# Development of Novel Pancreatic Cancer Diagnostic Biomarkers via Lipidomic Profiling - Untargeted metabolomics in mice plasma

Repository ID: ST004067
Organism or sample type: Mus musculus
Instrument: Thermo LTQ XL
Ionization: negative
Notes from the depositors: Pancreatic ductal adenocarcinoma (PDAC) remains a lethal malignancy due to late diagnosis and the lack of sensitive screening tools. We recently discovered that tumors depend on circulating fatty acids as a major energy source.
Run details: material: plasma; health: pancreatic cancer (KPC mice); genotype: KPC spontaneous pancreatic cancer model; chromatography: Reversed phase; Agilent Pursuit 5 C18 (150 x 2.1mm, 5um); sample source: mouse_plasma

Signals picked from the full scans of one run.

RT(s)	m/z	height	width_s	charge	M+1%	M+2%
857	173.1	2.5e4	44	-	-	-
858	229.2	2.6e4	86	-	-	-
864	187.0	1.9e4	6	-	-	-
869	452.9	2.0e4	5	-	-	-
870	115.6	2.1e4	4	-	-	-
881	173.1	2.6e4	13	-	-	-
881	229.2	2.4e4	52	-	-	-
888	243.2	2.2e4	25	-	-	-
889	313.3	2.3e4	34	-	-	-
889	271.2	2.3e4	37	-	-	-
903	115.6	2.0e4	5	-	-	-
903	243.0	1.9e4	5	-	-	-
905	271.2	1.7e4	4	-	-	-
910	243.0	2.1e4	44	-	-	-
910	243.2	2.0e4	8	-	-	-
913	271.2	2.1e4	5	-	-	-
929	229.2	2.2e4	28	-	-	-
947	452.9	2.5e4	14	-	-	-
947	243.0	2.1e4	18	-	-	-
947	299.3	2.1e4	8	-	-	-
947	271.2	1.9e4	13	-	-	-
951	229.2	2.0e4	20	-	-	-
973	452.9	2.6e4	13	-	-	-
973	243.0	2.0e4	16	-	-	-
978	271.2	2.3e4	7	-	-	-
978	243.1	2.0e4	4	-	-	-
980	138.0	2.0e4	11	-	-	-
985	229.2	2.3e4	14	-	-	-
985	299.3	2.3e4	35	-	-	-
985	115.5	2.1e4	8	-	-	-
985	271.2	2.1e4	7	-	-	-
987	187.0	2.0e4	6	-	-	-
996	452.9	2.6e4	19	-	-	-
996	299.3	2.4e4	19	-	-	-
998	271.2	2.0e4	5	-	-	-
1003	257.2	2.5e4	59	-	-	-
1004	243.2	2.2e4	8	-	-	-
1009	173.1	2.1e4	5	-	-	-
1014	299.3	2.0e4	4	-	-	-
1022	139.0	9.9e4	39	-	-	-
1022	97.0	3.2e4	32	-	-	-
1023	105.0	1.9e4	10	-	-	-
1038	219.0	3.2e4	15	-	-	-
1047	238.9	9.6e4	34	-	-	-
1047	130.0	5.8e4	19	-	-	-
1049	129.0	1.0e5	17	-	-	-
1049	306.9	8.3e4	30	-	-	-
1050	384.9	2.6e5	15	-	-	-
1051	249.0	1.0e6	16	-	-	-
1051	316.9	6.4e5	16	-	-	-
1051	155.0	3.2e5	15	-	-	-
1051	452.9	9.2e4	14	-	-	-
1054	113.0	1.6e6	18	-	-	-
1054	181.0	5.3e5	16	-	-	-
1057	378.9	1.3e5	13	-	-	-
1057	295.0	1.0e5	14	-	-	-
1057	269.0	6.6e4	3	-	-	-
1058	159.0	3.4e5	7	-	-	-
1058	310.9	1.7e5	19	-	-	-
1059	242.9	3.8e5	21	-	-	-
1059	227.0	2.0e5	15	-	-	-
1063	159.0	4.1e5	8	1	14	-
1064	175.0	1.4e6	15	-	-	-
1064	161.0	2.5e5	11	-	-	-
1064	288.9	2.3e5	7	-	-	-
1064	189.0	2.3e5	12	-	-	-
1064	262.9	9.3e4	7	-	-	-
1064	145.0	6.3e4	6	-	-	-
1065	304.9	3.3e5	7	-	-	-
1065	164.9	1.2e5	20	-	-	-
1065	173.0	7.9e4	21	-	-	-
1065	147.0	5.7e4	8	-	-	-
1065	131.0	5.3e4	3	-	-	-
1066	139.0	5.4e4	41	-	-	-
1085	147.0	2.6e4	4	-	-	-
1090	130.0	3.9e4	87	-	-	-
1143	147.0	2.9e4	28	-	-	-
1150	378.9	3.1e4	12	-	-	-
1163	130.0	2.5e4	12	-	-	-
1186	184.9	2.9e4	25	-	-	-
1192	130.0	2.9e4	6	-	-	-
